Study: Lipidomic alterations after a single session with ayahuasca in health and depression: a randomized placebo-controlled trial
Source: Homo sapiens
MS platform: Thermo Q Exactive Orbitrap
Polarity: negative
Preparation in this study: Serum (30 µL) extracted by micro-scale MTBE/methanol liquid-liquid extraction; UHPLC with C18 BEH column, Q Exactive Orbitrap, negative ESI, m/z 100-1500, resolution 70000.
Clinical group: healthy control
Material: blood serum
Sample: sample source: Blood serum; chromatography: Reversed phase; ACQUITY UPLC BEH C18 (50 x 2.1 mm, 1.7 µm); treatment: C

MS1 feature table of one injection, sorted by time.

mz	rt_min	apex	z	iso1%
113.0609	1.92	9.6e4	-	-
176.9293	1.92	9.1e4	-	-
245.1030	1.92	9.1e4	-	-
200.9451	1.93	4.4e5	-	-
181.0095	1.93	3.9e5	-	-
545.0153	1.93	3.7e5	-	-
118.9695	1.93	3.6e5	-	-
446.9823	1.93	3.2e5	-	-
198.9755	1.93	3.1e5	-	-
405.2860	1.93	3.0e5	-	-
608.9911	1.93	3.0e5	-	-
129.9758	1.93	2.7e5	-	-
256.9580	1.93	2.7e5	-	-
282.9758	1.93	2.5e5	-	-
664.9763	1.93	2.1e5	-	-
331.0001	1.93	2.1e5	-	-
821.0032	1.93	2.0e5	-	-
327.0006	1.93	1.9e5	-	-
560.9369	1.93	1.8e5	-	-
297.0081	1.93	1.7e5	-	-
313.1659	1.93	1.5e5	-	-
467.2874	1.93	1.5e5	-	-
271.1188	1.93	1.5e5	-	-
401.2182	1.93	1.4e5	-	-
389.0767	1.93	1.4e5	-	-
660.8964	1.93	1.4e5	-	-
259.1553	1.93	1.3e5	-	-
375.1663	1.93	1.3e5	-	-
578.8931	1.93	1.2e5	-	-
259.1187	1.93	1.2e5	-	-
365.2673	1.93	1.0e5	-	-
178.0445	1.93	1.0e5	-	-
357.1918	1.93	9.1e4	-	-
478.9340	1.94	4.8e5	-	-
282.9481	1.94	4.0e5	-	-
582.9190	1.94	3.8e5	-	-
364.9510	1.94	2.4e5	-	-
194.9398	1.94	2.2e5	-	-
600.8750	1.94	1.7e5	-	-
283.0286	1.94	1.6e5	-	-
189.0669	1.94	1.5e5	-	-
446.9545	1.94	1.4e5	-	-
171.0200	1.94	1.3e5	-	-
742.8449	1.94	1.2e5	-	-
298.2466	1.94	8.9e4	-	-
301.2175	1.95	3.3e5	-	-
496.8900	1.95	2.4e5	-	-
300.0095	1.95	1.3e5	-	-
141.0629	1.96	4.6e5	-	-
578.8382	1.96	8.1e4	-	-
336.9097	1.98	3.4e5	-	-
556.8570	1.98	1.3e5	-	-
146.9612	1.98	1.2e5	-	-
638.8600	1.98	1.1e5	-	-
479.9352	1.98	8.4e4	-	-
197.9632	1.99	2.9e5	-	-
148.9701	1.99	2.4e5	-	-
396.8764	1.99	1.2e5	-	-
415.8869	1.99	9.1e4	-	-
121.9441	2.00	3.9e5	-	-
144.0276	2.00	1.9e5	-	-
231.1754	2.00	1.8e5	-	-
178.9632	2.00	1.3e5	-	-
147.9630	2.01	1.5e5	-	-
254.9066	2.01	8.4e4	-	-
230.0282	2.03	1.4e5	-	-
140.9129	2.04	1.1e5	-	-
142.9098	2.04	8.6e4	-	-
247.1703	2.05	3.4e5	1	20
140.9727	2.05	1.7e5	-	-
125.9001	2.05	1.0e5	-	-
146.9720	2.06	1.2e5	-	-
359.2204	2.10	1.4e5	-	-
474.8539	2.11	1.8e5	-	-
373.2051	2.11	9.3e4	-	-
172.9656	2.11	8.6e4	-	-
316.9244	2.14	1.2e5	-	-
299.2015	2.17	1.6e5	-	-
234.9288	2.17	1.2e5	-	-
323.1896	2.20	2.2e5	-	-
309.2048	2.21	2.8e5	1	28
146.9598	2.24	1.2e5	-	-
409.2358	2.25	2.0e5	-	-
146.9717	2.27	1.1e5	-	-
320.9970	2.29	2.9e5	-	-
270.9351	2.29	2.0e5	-	-
125.9001	2.29	1.1e5	-	-
330.9017	2.30	2.8e5	-	-
412.9048	2.30	2.6e5	-	-
162.9399	2.30	2.3e5	-	-
238.9940	2.30	2.3e5	-	-
408.8792	2.30	1.5e5	-	-
330.9559	2.30	1.3e5	-	-
450.8354	2.30	8.3e4	-	-
142.9751	2.31	2.5e5	-	-
352.9380	2.31	1.6e5	-	-
144.0278	2.31	1.5e5	-	-
430.8608	2.32	1.6e5	-	-
146.9721	2.33	1.2e5	-	-
141.0626	2.37	1.4e5	-	-
436.8584	2.40	9.5e4	-	-
172.9655	2.41	8.1e4	-	-
307.1224	2.42	2.6e5	-	-
140.9732	2.43	1.5e5	-	-
334.9929	2.43	8.5e4	-	-
279.9180	2.45	1.1e5	-	-
349.2052	2.48	3.2e5	1	24
335.2204	2.49	5.0e5	1	19
233.9783	2.49	1.7e5	-	-
494.8281	2.49	1.2e5	-	-
512.8386	2.53	1.4e5	-	-
146.9612	2.53	9.1e4	-	-
141.0116	2.54	2.7e5	-	-
300.9121	2.54	9.1e4	-	-
534.8206	2.59	9.6e4	-	-
375.8940	2.61	1.9e5	-	-
434.8613	2.62	4.3e5	1	31
291.1968	2.62	1.5e5	-	-
654.8082	2.66	1.1e5	-	-
274.9718	2.68	3.6e5	-	-
156.9515	2.68	9.6e4	-	-
392.9063	2.69	3.4e5	-	-
385.2360	2.69	2.1e5	1	21
141.0626	2.69	1.3e5	-	-
399.2210	2.69	9.2e4	-	-
131.0350	2.69	8.4e4	-	-
430.8356	2.70	2.0e5	-	-
332.8839	2.70	1.3e5	-	-
508.8127	2.70	1.2e5	-	-
376.8911	2.72	1.2e5	-	-
146.9719	2.73	1.0e5	-	-
355.9779	2.74	4.6e5	-	-
371.8683	2.74	2.2e5	-	-
141.0114	2.77	2.9e5	-	-
431.3013	2.78	1.5e5	-	-
234.9758	2.78	1.3e5	-	-
452.8728	2.78	8.9e4	-	-
294.8884	2.79	2.4e5	-	-
352.9487	2.84	1.1e5	-	-
293.9455	2.84	1.1e5	-	-
125.9001	2.85	1.0e5	-	-
129.0194	2.87	8.8e4	-	-
312.8989	2.88	2.7e5	-	-
141.0620	2.89	1.3e5	-	-
372.8653	2.90	1.7e5	-	-
315.9273	2.91	3.7e5	-	-
311.9016	2.94	4.0e5	-	-
242.2208	2.98	2.8e5	-	-
453.1982	2.99	1.9e5	-	-
572.8055	2.99	1.6e5	-	-
443.2402	3.01	1.3e5	-	-
447.2605	3.01	9.9e4	-	-
470.8282	3.01	9.6e4	-	-
417.2678	3.01	9.4e4	-	-
187.1340	3.01	8.1e4	-	-
293.8912	3.03	3.7e5	-	-
437.2221	3.03	1.9e5	-	-
146.9602	3.04	1.2e5	-	-
279.2462	3.04	1.1e5	-	-
524.2776	3.05	1.3e5	-	-
314.8733	3.05	9.4e4	-	-
141.0122	3.07	2.2e5	-	-
349.2789	3.07	9.1e4	-	-
146.9613	3.10	1.1e5	-	-
348.2755	3.12	4.0e5	-	-
146.9726	3.14	1.3e5	-	-
364.1615	3.15	1.3e5	-	-
216.9201	3.16	9.8e4	-	-
141.0114	3.17	2.4e5	-	-
452.2941	3.17	8.4e4	-	-
237.9504	3.20	1.3e5	-	-
448.8463	3.20	1.1e5	-	-
355.0107	3.21	8.1e4	-	-
140.9716	3.22	1.3e5	-	-
490.8733	3.22	1.0e5	-	-
209.9690	3.24	5.0e5	-	-
412.9502	3.24	1.4e5	-	-
146.9720	3.24	1.2e5	-	-
500.2782	3.25	2.0e5	-	-
221.9994	3.25	1.1e5	-	-
165.0408	3.25	8.5e4	-	-
373.8976	3.26	2.9e5	-	-
538.9982	3.26	2.3e5	-	-
412.8951	3.26	1.7e5	-	-
216.9168	3.27	1.7e5	-	-
173.0455	3.27	8.1e4	-	-
217.0868	3.28	1.7e5	-	-
382.0126	3.28	1.5e5	-	-
114.9363	3.28	1.1e5	-	-
467.3120	3.30	2.1e5	-	-
442.9799	3.31	1.5e5	-	-
216.9889	3.32	2.0e5	-	-
216.9195	3.33	1.9e5	-	-
188.0353	3.33	1.5e5	-	-
366.8860	3.35	3.3e5	-	-
190.8946	3.35	1.6e5	-	-
457.9986	3.35	1.4e5	-	-
125.9001	3.35	1.4e5	-	-
408.8696	3.36	1.6e5	-	-
169.0170	3.36	1.0e5	-	-
412.9373	3.36	8.2e4	-	-
218.9992	3.37	4.9e5	-	-
532.9814	3.37	2.2e5	-	-
217.0889	3.37	2.0e5	-	-
302.9990	3.37	1.8e5	-	-
157.0355	3.37	1.7e5	-	-
365.8887	3.37	1.6e5	-	-
141.0616	3.37	1.3e5	-	-
217.0201	3.37	9.7e4	-	-
184.0102	3.37	9.6e4	-	-
272.9230	3.37	8.7e4	-	-
216.9921	3.38	5.2e5	-	-
441.0178	3.38	4.5e5	-	-
379.0038	3.38	3.7e5	-	-
360.9768	3.38	2.9e5	-	-
390.9139	3.38	2.3e5	-	-
614.9844	3.38	2.0e5	-	-
217.0171	3.38	1.9e5	-	-
206.9804	3.38	1.3e5	-	-
159.0150	3.38	1.2e5	-	-
276.9313	3.38	1.1e5	-	-
599.0069	3.38	1.0e5	-	-
315.9160	3.38	9.6e4	-	-
256.9459	3.40	4.3e5	-	-
343.0370	3.40	4.2e5	1	36
318.9950	3.40	3.2e5	-	-
344.9990	3.40	2.9e5	-	-
330.8927	3.40	2.8e5	-	-
194.9557	3.40	2.6e5	-	-
365.0315	3.40	2.4e5	-	-
174.9924	3.40	2.4e5	-	-
269.0132	3.40	2.3e5	-	-
264.9462	3.40	2.1e5	-	-
330.9472	3.40	1.8e5	-	-
378.9852	3.40	1.5e5	-	-
501.0262	3.40	1.3e5	-	-
301.0107	3.40	1.3e5	-	-
550.8398	3.40	1.1e5	-	-
418.9547	3.40	9.6e4	-	-
354.9076	3.40	8.3e4	-	-
157.0505	3.40	8.1e4	-	-
255.9487	3.41	3.9e5	-	-
394.9813	3.41	3.8e5	1	30
314.9805	3.41	1.9e5	-	-
178.9783	3.41	9.5e4	-	-
523.0204	3.41	8.7e4	-	-
364.9870	3.41	8.6e4	-	-
217.0118	3.42	3.6e5	-	-
295.9203	3.42	2.3e5	-	-
517.0038	3.42	2.1e5	1	43
316.9123	3.42	8.8e4	-	-
217.0140	3.43	5.2e5	-	-
400.9982	3.43	2.5e5	-	-
176.9809	3.43	2.2e5	-	-
201.0355	3.43	1.8e5	-	-
219.9991	3.43	1.2e5	-	-
392.8927	3.43	1.2e5	-	-
442.0200	3.43	1.1e5	-	-
314.9158	3.44	3.1e5	-	-
469.8855	3.44	2.9e5	1	28
270.8986	3.44	1.5e5	-	-
347.8784	3.44	1.1e5	-	-
216.9867	3.44	1.1e5	-	-
200.1739	3.44	1.1e5	-	-
188.9719	3.44	8.3e4	-	-
216.9942	3.46	4.4e5	-	-
476.9847	3.46	3.3e5	1	29
476.2783	3.46	2.5e5	-	-
141.0116	3.46	2.3e5	-	-
380.0049	3.46	1.7e5	-	-
201.0164	3.46	1.6e5	-	-
428.9150	3.46	1.6e5	-	-
222.9764	3.46	1.4e5	-	-
125.9002	3.46	1.4e5	-	-
203.9827	3.46	1.4e5	-	-
274.9621	3.46	9.5e4	-	-
309.0319	3.46	8.6e4	-	-
217.0860	3.47	1.8e5	-	-
289.9086	3.47	1.6e5	-	-
162.0197	3.47	1.4e5	-	-
444.8636	3.47	1.1e5	-	-
300.0095	3.48	5.0e5	-	-
224.9929	3.48	1.7e5	-	-
433.9552	3.48	1.4e5	-	-
396.9823	3.48	1.4e5	-	-
568.9481	3.48	1.0e5	-	-
123.0565	3.48	8.3e4	-	-
334.8967	3.49	3.0e5	-	-
219.9776	3.49	2.3e5	-	-
427.0022	3.49	8.3e4	-	-
412.8740	3.50	1.2e5	-	-
140.9728	3.52	1.1e5	-	-
227.1291	3.52	9.0e4	-	-
336.9518	3.53	2.0e5	-	-
125.9001	3.54	1.6e5	-	-
286.9510	3.55	1.1e5	-	-
243.1602	3.55	1.0e5	-	-
361.2598	3.57	1.3e5	-	-
211.9315	3.57	1.2e5	-	-
149.0607	3.57	8.1e4	-	-
358.9517	3.59	8.7e4	-	-
187.1340	3.59	8.4e4	-	-
248.0799	3.60	1.1e5	-	-
316.9251	3.60	8.8e4	-	-
225.1135	3.60	8.4e4	-	-
188.8976	3.62	2.2e5	-	-
543.2843	3.62	8.7e4	-	-
154.0622	3.63	1.2e5	-	-
183.0048	3.64	1.1e5	-	-
472.9170	3.64	8.3e4	-	-
356.9770	3.65	9.9e4	-	-
414.8729	3.65	9.1e4	-	-
406.9362	3.65	8.7e4	-	-
279.9181	3.65	8.3e4	-	-
385.9705	3.66	1.6e5	-	-
363.2028	3.66	9.3e4	-	-
442.8666	3.68	1.6e5	-	-
303.1817	3.68	1.1e5	-	-
146.9720	3.68	1.0e5	-	-
381.0325	3.69	8.7e4	-	-
173.1044	3.70	2.1e5	-	-
254.9067	3.70	8.7e4	-	-
141.0117	3.71	2.3e5	-	-
201.0157	3.71	1.0e5	-	-
194.9281	3.72	1.1e5	-	-
418.3258	3.72	8.3e4	-	-
364.9282	3.74	1.1e5	-	-
156.9441	3.75	3.0e5	-	-
336.8937	3.75	1.4e5	-	-
287.9115	3.76	3.6e5	-	-
543.2980	3.76	2.8e5	1	34
418.9131	3.76	8.5e4	-	-
424.8563	3.77	1.1e5	-	-
353.9288	3.77	8.4e4	-	-
216.9173	3.79	1.3e5	-	-
129.0194	3.79	9.9e4	-	-
186.1136	3.79	9.5e4	-	-
217.1081	3.79	8.4e4	-	-
337.2151	3.79	8.4e4	-	-
580.3392	3.80	9.0e4	-	-
141.0628	3.82	9.9e4	-	-
512.8385	3.82	8.9e4	-	-
141.0116	3.87	2.4e5	-	-
393.9043	3.87	1.9e5	-	-
146.9598	3.88	1.3e5	-	-
127.0765	3.88	1.0e5	-	-
467.3122	3.91	1.9e5	-	-
146.9610	3.91	1.1e5	-	-
118.0411	3.91	1.0e5	-	-
125.9003	3.92	1.5e5	-	-
140.9863	3.92	1.4e5	-	-
257.1396	3.92	9.4e4	-	-
117.0558	3.92	8.6e4	-	-
209.9342	3.95	2.2e5	-	-
444.8636	3.95	8.4e4	-	-
141.0627	3.96	1.2e5	-	-
217.0904	3.96	1.0e5	-	-
448.8462	3.97	1.0e5	-	-
393.2680	3.99	1.7e5	-	-
451.8753	3.99	1.2e5	-	-
141.0920	3.99	1.1e5	-	-
313.1918	3.99	9.4e4	-	-
468.8365	3.99	8.6e4	-	-
127.8973	3.99	8.1e4	-	-
419.2398	4.01	2.5e5	1	33
495.2249	4.01	2.5e5	-	-
397.2443	4.01	2.2e5	1	37
305.2486	4.01	1.4e5	-	-
140.9735	4.01	1.0e5	-	-
358.9506	4.01	8.6e4	-	-
571.2112	4.01	8.4e4	-	-
188.0105	4.01	8.2e4	-	-
236.9531	4.02	1.6e5	-	-
423.2604	4.02	1.3e5	-	-
661.5265	4.02	1.2e5	-	-
323.2204	4.02	1.1e5	-	-
662.5288	4.02	1.0e5	-	-
479.2476	4.02	8.6e4	-	-
346.8786	4.03	4.0e5	-	-
429.1980	4.03	2.5e5	-	-
353.2095	4.03	1.1e5	-	-
149.0608	4.03	9.3e4	-	-
348.8755	4.04	1.9e5	-	-
315.2540	4.04	1.3e5	-	-
313.1653	4.04	8.9e4	-	-
261.1348	4.05	9.2e4	-	-
125.9002	4.07	1.6e5	-	-
175.0975	4.07	9.2e4	-	-
294.9427	4.07	8.7e4	-	-
435.8611	4.08	1.2e5	-	-
316.9249	4.08	1.0e5	-	-
178.0955	4.09	9.8e4	-	-
123.9021	4.10	3.5e5	-	-
141.0114	4.10	2.6e5	-	-
267.2329	4.10	1.7e5	-	-
125.9001	4.12	1.4e5	-	-
216.9189	4.12	1.3e5	-	-
159.1026	4.13	9.9e4	-	-
157.0505	4.13	9.7e4	-	-
274.8796	4.13	8.7e4	-	-
